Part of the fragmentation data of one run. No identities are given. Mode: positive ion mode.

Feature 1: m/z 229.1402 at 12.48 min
<peaks>
• 86.0960 : 14
• 90.9794 : 9
• 133.9771 : 11
• 147.9539 : 7
• 162.9985 : 10
• 163.9668 : 8
• 173.1036 : 12
• 184.8875 : 13
• 204.9842 : 8
• 229.1399 : 100
</peaks>

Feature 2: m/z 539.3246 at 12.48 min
<peaks>
• 282.2815 : 23
• 299.3020 : 14
• 441.2191 : 16
• 477.3179 : 16
• 497.2831 : 92
• 498.2843 : 24
• 499.2758 : 33
• 537.3365 : 12
• 537.5176 : 14
• 539.3217 : 100
</peaks>

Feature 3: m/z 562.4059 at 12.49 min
<peaks>
• 251.0466 : 32
• 307.1111 : 26
• 363.1757 : 100
• 364.1805 : 17
• 419.2390 : 32
• 475.2973 : 61
• 517.3381 : 40
• 559.3876 : 17
• 559.5145 : 23
• 562.4046 : 41
</peaks>

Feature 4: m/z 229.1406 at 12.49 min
<peaks>
• 130.0842 : 12
• 142.9936 : 10
• 167.9791 : 6
• 181.9785 : 6
• 184.8871 : 8
• 184.9802 : 5
• 186.9810 : 18
• 189.1050 : 5
• 200.9663 : 5
• 229.1409 : 100
</peaks>

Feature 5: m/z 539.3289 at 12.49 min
<peaks>
• 172.0862 : 7
• 234.8339 : 7
• 281.3079 : 8
• 489.8058 : 12
• 497.2806 : 67
• 498.2855 : 8
• 499.2798 : 15
• 537.2722 : 7
• 537.3291 : 21
• 539.3256 : 100
</peaks>

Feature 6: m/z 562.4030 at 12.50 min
<peaks>
• 251.0468 : 36
• 307.1065 : 52
• 363.1687 : 100
• 419.2308 : 41
• 475.2939 : 36
• 476.2993 : 27
• 559.3746 : 39
• 559.5223 : 45
• 560.3836 : 23
• 562.4019 : 60
</peaks>

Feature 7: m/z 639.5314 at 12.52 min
<peaks>
• 184.0758 : 5
• 197.1077 : 5
• 263.2397 : 6
• 270.1987 : 5
• 290.8166 : 6
• 302.0719 : 6
• 604.4030 : 5
• 637.4406 : 13
• 637.6870 : 8
• 639.5336 : 100
</peaks>

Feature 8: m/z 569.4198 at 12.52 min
<peaks>
• 190.1347 : 6
• 191.1042 : 8
• 267.0762 : 5
• 284.3053 : 8
• 299.3030 : 5
• 318.2202 : 6
• 521.5446 : 5
• 531.4421 : 7
• 567.3953 : 10
• 569.4130 : 100
</peaks>

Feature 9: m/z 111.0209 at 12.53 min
<peaks>
• 78.9963 : 26
• 83.9986 : 16
• 88.0069 : 64
• 89.0012 : 36
• 93.0013 : 16
• 97.0102 : 100
• 98.0071 : 19
• 100.0142 : 60
• 100.8973 : 14
• 109.0194 : 19
</peaks>

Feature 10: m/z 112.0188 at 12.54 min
<peaks>
• 79.0004 : 55
• 88.0040 : 84
• 88.0630 : 32
• 89.0017 : 52
• 97.0097 : 55
• 98.0049 : 41
• 100.0124 : 100
• 106.0158 : 27
• 109.0193 : 26
• 110.0144 : 62
</peaks>

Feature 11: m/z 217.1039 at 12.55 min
<peaks>
• 92.9846 : 7
• 126.0178 : 10
• 127.9790 : 7
• 133.0770 : 6
• 133.9299 : 6
• 135.9255 : 5
• 175.9717 : 8
• 176.0671 : 5
• 176.9562 : 7
• 217.1022 : 100
</peaks>

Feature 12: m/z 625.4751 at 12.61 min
<peaks>
• 290.1862 : 3
• 567.3757 : 3
• 586.3510 : 3
• 619.0975 : 3
• 622.0254 : 7
• 622.4194 : 4
• 622.9181 : 4
• 623.0399 : 4
• 623.4691 : 11
• 625.4817 : 100
</peaks>

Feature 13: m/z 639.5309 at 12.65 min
<peaks>
• 232.2125 : 7
• 529.4321 : 6
• 563.5099 : 6
• 636.4211 : 7
• 636.5023 : 6
• 637.1781 : 6
• 637.4255 : 8
• 637.8997 : 8
• 637.9414 : 6
• 639.5342 : 100
</peaks>

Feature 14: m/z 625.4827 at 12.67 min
<peaks>
• 294.2449 : 8
• 308.2745 : 6
• 318.2162 : 7
• 341.3016 : 6
• 347.2614 : 7
• 609.4810 : 6
• 622.4279 : 11
• 623.4656 : 13
• 623.5273 : 7
• 625.4855 : 100
</peaks>

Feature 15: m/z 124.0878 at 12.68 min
<peaks>
• 83.0619 : 5
• 116.9713 : 1
• 124.0871 : 100
</peaks>

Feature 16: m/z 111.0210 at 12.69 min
<peaks>
• 79.0018 : 29
• 88.0072 : 34
• 97.0098 : 100
• 98.0061 : 27
• 100.0169 : 41
• 106.0149 : 30
• 107.0148 : 17
• 109.0213 : 36
</peaks>

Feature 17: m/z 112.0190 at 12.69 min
<peaks>
• 79.0042 : 13
• 88.0051 : 89
• 97.0114 : 100
• 98.0097 : 23
• 98.9441 : 17
• 100.0118 : 19
• 106.0179 : 61
• 107.0136 : 14
• 109.0165 : 21
• 110.0166 : 24
</peaks>

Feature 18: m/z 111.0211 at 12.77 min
<peaks>
• 79.0008 : 33
• 88.0055 : 94
• 91.0093 : 31
• 97.0133 : 100
• 98.0065 : 27
• 99.0068 : 16
• 100.0141 : 75
• 102.9597 : 30
• 103.9434 : 28
• 106.0092 : 16
</peaks>

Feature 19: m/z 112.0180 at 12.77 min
<peaks>
• 88.0065 : 32
• 88.0300 : 17
• 97.0105 : 100
• 98.0098 : 46
• 99.0100 : 20
• 100.0134 : 25
• 106.0150 : 47
• 107.0126 : 36
• 109.0190 : 50
• 110.0164 : 32
</peaks>

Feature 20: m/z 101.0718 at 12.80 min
<peaks>
• 98.0081 : 4
• 101.0714 : 100
</peaks>

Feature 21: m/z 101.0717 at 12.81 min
<peaks>
• 84.0903 : 3
• 99.0098 : 4
• 101.0722 : 100
</peaks>

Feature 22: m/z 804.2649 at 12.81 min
<peaks>
• 117.0898 : 40
• 157.1107 : 41
• 253.1882 : 47
• 355.0699 : 44
• 795.5540 : 31
• 798.2070 : 37
• 800.6193 : 39
• 801.5889 : 44
• 802.5717 : 79
• 804.2532 : 100
</peaks>

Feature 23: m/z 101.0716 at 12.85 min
<peaks>
• 98.0107 : 5
• 101.0716 : 100
</peaks>

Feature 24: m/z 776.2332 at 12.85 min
<peaks>
• 184.0709 : 54
• 225.0476 : 49
• 299.0612 : 91
• 355.0662 : 55
• 356.0681 : 58
• 359.0301 : 75
• 371.0977 : 100
• 372.1008 : 67
• 373.0999 : 44
• 445.1190 : 46
</peaks>

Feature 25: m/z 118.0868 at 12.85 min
<peaks>
• 76.9337 : 5
• 118.0856 : 100
</peaks>

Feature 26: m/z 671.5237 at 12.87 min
<peaks>
• 219.1746 : 5
• 600.4496 : 6
• 648.4233 : 5
• 668.1248 : 6
• 668.4162 : 6
• 668.4926 : 10
• 669.4365 : 19
• 669.5023 : 36
• 669.9596 : 8
• 671.5229 : 100
</peaks>

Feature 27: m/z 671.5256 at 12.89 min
<peaks>
• 263.1678 : 7
• 264.2637 : 7
• 305.1373 : 7
• 347.2567 : 6
• 668.4934 : 11
• 668.5821 : 11
• 669.5026 : 41
• 669.9449 : 9
• 669.9655 : 9
• 671.5215 : 100
</peaks>

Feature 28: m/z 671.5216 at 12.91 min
<peaks>
• 210.1481 : 7
• 263.1596 : 9
• 585.3806 : 8
• 668.6148 : 8
• 669.4214 : 14
• 669.4802 : 36
• 669.5250 : 26
• 669.6282 : 6
• 669.9429 : 10
• 671.5187 : 100
</peaks>

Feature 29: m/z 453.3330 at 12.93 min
<peaks>
• 187.0374 : 41
• 188.0392 : 7
• 292.8029 : 7
• 293.1591 : 7
• 345.7420 : 8
• 368.3609 : 9
• 377.2673 : 8
• 395.2989 : 8
• 431.8470 : 11
• 453.3361 : 100
</peaks>

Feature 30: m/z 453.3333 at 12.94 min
<peaks>
• 90.9760 : 6
• 133.0847 : 8
• 139.1140 : 6
• 187.0354 : 55
• 188.0439 : 7
• 239.9584 : 5
• 409.7942 : 5
• 427.7527 : 5
• 451.3805 : 5
• 453.3337 : 100
</peaks>

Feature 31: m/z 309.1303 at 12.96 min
<peaks>
• 80.9507 : 9
• 125.0679 : 9
• 165.0705 : 10
• 190.8993 : 10
• 209.8734 : 10
• 237.1164 : 13
• 243.9435 : 13
• 262.8366 : 9
• 307.2735 : 14
• 309.1309 : 100
</peaks>

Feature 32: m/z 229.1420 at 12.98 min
<peaks>
• 90.9764 : 20
• 119.9756 : 6
• 142.9817 : 8
• 145.9538 : 12
• 162.9981 : 5
• 163.9619 : 5
• 174.1082 : 5
• 184.8877 : 9
• 188.1174 : 8
• 229.1396 : 100
</peaks>

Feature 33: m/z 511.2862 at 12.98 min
<peaks>
• 135.1191 : 7
• 142.9399 : 100
• 144.9376 : 8
• 160.9477 : 11
• 188.9305 : 9
• 231.0603 : 8
• 320.2170 : 9
• 415.8089 : 8
• 482.7849 : 8
• 509.2676 : 15
</peaks>

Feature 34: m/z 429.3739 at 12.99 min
<peaks>
• 149.0956 : 9
• 161.0962 : 9
• 163.1024 : 7
• 165.0891 : 18
• 177.0909 : 13
• 185.1166 : 10
• 219.1379 : 7
• 229.2010 : 7
• 427.3036 : 20
• 429.3694 : 100
</peaks>

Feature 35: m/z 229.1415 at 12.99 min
<peaks>
• 80.9505 : 7
• 85.1016 : 6
• 116.9699 : 6
• 118.9668 : 8
• 127.9747 : 7
• 163.9683 : 12
• 179.0927 : 7
• 184.8954 : 10
• 186.9828 : 6
• 229.1398 : 100
</peaks>

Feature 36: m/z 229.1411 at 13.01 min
<peaks>
• 102.0564 : 7
• 107.0607 : 10
• 120.9652 : 8
• 124.0878 : 6
• 148.0863 : 9
• 149.0710 : 12
• 176.1206 : 8
• 190.1263 : 7
• 212.1288 : 6
• 229.1410 : 100
</peaks>

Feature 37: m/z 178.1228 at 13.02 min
<peaks>
• 94.8977 : 6
• 104.9950 : 10
• 108.9504 : 8
• 110.8853 : 8
• 119.0519 : 8
• 137.0511 : 10
• 148.0989 : 10
• 171.9480 : 7
• 178.1213 : 100
</peaks>

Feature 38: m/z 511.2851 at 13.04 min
<peaks>
• 89.0566 : 5
• 135.1176 : 9
• 142.9385 : 100
• 144.9341 : 8
• 160.9469 : 9
• 237.2386 : 11
• 327.2092 : 5
• 369.0190 : 4
• 492.4722 : 6
• 511.2830 : 31
</peaks>

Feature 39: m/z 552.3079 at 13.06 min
<peaks>
• 142.9390 : 100
• 144.9356 : 21
• 163.1130 : 7
• 325.2705 : 7
• 509.4166 : 6
• 511.2874 : 48
• 512.2822 : 10
• 529.2982 : 12
• 537.0010 : 9
• 550.6285 : 18
</peaks>

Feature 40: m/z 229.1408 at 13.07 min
<peaks>
• 80.9524 : 14
• 117.9786 : 6
• 119.9736 : 7
• 141.9832 : 5
• 145.9541 : 15
• 163.9638 : 26
• 164.0838 : 6
• 186.9836 : 9
• 189.1108 : 14
• 229.1411 : 100
</peaks>

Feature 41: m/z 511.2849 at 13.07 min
<peaks>
• 142.9390 : 100
• 144.9321 : 10
• 236.2371 : 8
• 237.2447 : 8
• 264.2677 : 6
• 265.2697 : 7
• 474.4691 : 5
• 492.4732 : 15
• 493.4951 : 6
• 511.2853 : 23
</peaks>

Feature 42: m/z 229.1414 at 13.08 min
<peaks>
• 86.0991 : 6
• 118.9691 : 6
• 142.9921 : 6
• 145.9543 : 15
• 163.9695 : 9
• 182.1139 : 6
• 186.9732 : 4
• 190.9032 : 4
• 201.1201 : 5
• 229.1396 : 100
</peaks>

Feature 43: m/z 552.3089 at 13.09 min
<peaks>
• 142.9400 : 100
• 200.1119 : 6
• 225.0995 : 7
• 264.2780 : 9
• 511.2876 : 82
• 512.2881 : 29
• 520.5317 : 7
• 529.3052 : 9
• 549.8679 : 9
• 550.6372 : 25
</peaks>

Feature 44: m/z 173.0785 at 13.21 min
<peaks>
• 130.0664 : 10
• 131.0780 : 7
• 133.9280 : 4
• 173.0785 : 100
</peaks>

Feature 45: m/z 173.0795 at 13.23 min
<peaks>
• 128.1449 : 7
• 130.0608 : 9
• 133.9261 : 4
• 173.0776 : 100
</peaks>

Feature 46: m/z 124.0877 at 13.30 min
<peaks>
• 123.0930 : 12
• 124.0404 : 12
• 124.0884 : 100
</peaks>

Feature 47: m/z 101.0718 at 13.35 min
<peaks>
• 100.0644 : 7
• 100.5106 : 18
• 101.0714 : 100
</peaks>

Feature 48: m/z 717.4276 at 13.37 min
<peaks>
• 142.9342 : 10
• 305.8695 : 12
• 380.2470 : 10
• 496.3322 : 10
• 497.2789 : 87
• 498.2842 : 22
• 499.2899 : 11
• 576.4998 : 10
• 714.4433 : 12
• 717.4268 : 100
</peaks>

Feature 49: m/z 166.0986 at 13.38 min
<peaks>
• 80.9529 : 9
• 83.0616 : 6
• 124.0397 : 5
• 124.0857 : 21
• 133.0181 : 6
• 148.0907 : 7
• 150.0991 : 7
• 166.0966 : 100
</peaks>

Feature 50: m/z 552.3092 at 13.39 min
<peaks>
• 142.9402 : 100
• 160.9440 : 8
• 252.2723 : 15
• 264.2704 : 19
• 283.2630 : 8
• 506.4950 : 8
• 511.2864 : 60
• 536.5056 : 25
• 537.5093 : 9
• 550.6360 : 26
</peaks>

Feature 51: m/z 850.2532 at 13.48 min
<peaks>
• 223.0637 : 42
• 285.0117 : 42
• 299.0607 : 50
• 355.0724 : 95
• 357.0693 : 46
• 359.0247 : 35
• 371.1020 : 100
• 372.1021 : 43
• 429.0864 : 38
• 445.1196 : 47
</peaks>

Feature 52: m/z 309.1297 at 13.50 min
<peaks>
• 103.1253 : 7
• 123.0388 : 9
• 137.0922 : 11
• 138.0539 : 8
• 223.1041 : 8
• 237.1098 : 8
• 251.1194 : 9
• 264.0402 : 9
• 307.1558 : 11
• 309.1302 : 100
</peaks>

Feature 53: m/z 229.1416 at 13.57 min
<peaks>
• 118.9715 : 5
• 128.9503 : 4
• 142.9927 : 7
• 145.9537 : 15
• 163.9647 : 10
• 184.8833 : 5
• 186.9805 : 13
• 187.9831 : 9
• 188.9081 : 5
• 229.1409 : 100
</peaks>

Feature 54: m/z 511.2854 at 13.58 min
<peaks>
• 81.0728 : 8
• 139.1454 : 6
• 142.9384 : 100
• 144.9307 : 5
• 307.1856 : 8
• 469.9521 : 6
• 473.0069 : 5
• 509.2034 : 5
• 509.2516 : 11
• 511.2857 : 44
</peaks>

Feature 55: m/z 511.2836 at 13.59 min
<peaks>
• 101.0676 : 9
• 142.9380 : 100
• 160.9483 : 13
• 263.0941 : 13
• 294.1119 : 11
• 359.0146 : 12
• 379.2805 : 11
• 475.4109 : 16
• 509.3593 : 10
• 511.2852 : 37
</peaks>

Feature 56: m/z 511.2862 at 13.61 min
<peaks>
• 107.9695 : 9
• 142.8304 : 10
• 142.9387 : 100
• 160.9457 : 13
• 282.2850 : 12
• 445.0353 : 9
• 452.2052 : 8
• 509.2279 : 10
• 509.5855 : 9
• 511.2865 : 36
</peaks>

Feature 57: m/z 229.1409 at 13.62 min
<peaks>
• 80.9479 : 7
• 97.0775 : 7
• 119.9751 : 20
• 127.9775 : 8
• 131.0861 : 6
• 148.0890 : 14
• 184.8879 : 16
• 186.9811 : 19
• 189.1216 : 7
• 229.1403 : 100
</peaks>

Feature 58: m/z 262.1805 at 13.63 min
<peaks>
• 161.0925 : 13
• 164.1107 : 13
• 165.0939 : 16
• 178.0912 : 14
• 206.1049 : 14
• 217.1548 : 12
• 220.1742 : 12
• 225.1307 : 15
• 229.0450 : 14
• 262.1827 : 100
</peaks>

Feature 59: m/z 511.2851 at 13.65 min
<peaks>
• 80.9497 : 10
• 142.9389 : 100
• 143.0815 : 11
• 218.9162 : 14
• 360.1863 : 10
• 386.9709 : 13
• 441.8091 : 8
• 505.2564 : 11
• 508.3279 : 14
• 509.5024 : 11
</peaks>

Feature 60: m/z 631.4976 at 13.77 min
<peaks>
• 362.1887 : 9
• 418.2483 : 14
• 474.3130 : 36
• 475.3163 : 8
• 530.3792 : 28
• 586.4381 : 100
• 587.4440 : 41
• 628.7592 : 10
• 629.0994 : 10
• 629.4373 : 11
</peaks>

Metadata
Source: Mus musculus
Acquired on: maXis
Run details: antibiotics: none; material: feces; treatment: high-fat diet; genotype: wild type; health: obese only; method: reverse phase C18, ESI positive, maXis Impact HD; time: 6 months; extract: ethanol-water (9:1); strain: C57Bl/6
Project: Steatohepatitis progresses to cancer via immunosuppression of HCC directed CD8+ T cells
